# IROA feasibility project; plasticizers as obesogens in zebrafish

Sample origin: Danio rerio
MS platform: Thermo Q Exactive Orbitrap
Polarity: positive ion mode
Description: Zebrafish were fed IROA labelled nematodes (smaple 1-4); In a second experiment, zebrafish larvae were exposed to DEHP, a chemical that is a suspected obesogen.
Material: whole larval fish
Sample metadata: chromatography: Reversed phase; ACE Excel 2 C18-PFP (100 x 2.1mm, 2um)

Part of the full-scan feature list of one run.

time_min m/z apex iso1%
5.83 118.050 5.0e4 -
5.85 247.128 7.4e4 10
5.86 211.002 6.4e4 -
5.89 83.022 2.3e5 -
5.93 228.133 9.1e4 -
5.93 311.123 4.8e4 22
5.95 90.550 5.1e4 -
5.95 83.022 1.9e5 -
5.97 116.071 1.5e5 6
5.97 134.045 1.4e5 -
5.97 244.129 9.4e4 -
5.97 83.037 5.5e4 -
5.97 83.536 8.1e4 -
5.97 75.055 5.9e4 -
5.98 180.100 8.7e4 -
5.99 88.521 6.9e4 -
6.01 90.548 5.8e4 -
6.02 81.014 6.0e4 -
6.03 83.022 1.5e5 -
6.03 82.022 4.6e4 -
6.04 208.047 2.9e5 -
6.04 209.054 1.2e5 -
6.04 210.062 6.6e4 -
6.04 224.127 5.3e4 -
6.05 83.037 5.9e4 -
6.06 202.179 2.1e5 12
6.06 83.536 8.5e4 -
6.06 115.039 5.6e4 -
6.07 90.503 5.7e4 -
6.09 157.083 1.7e5 -
6.09 315.092 5.5e4 -
6.10 163.026 2.6e5 12
6.10 537.167 2.5e5 27
6.10 307.043 2.4e5 10
6.10 408.149 2.4e5 18
6.10 314.145 9.0e4 12
6.10 271.104 7.9e4 7
6.10 327.141 5.6e4 -
6.10 77.998 5.2e4 -
6.10 138.043 3.1e5 -
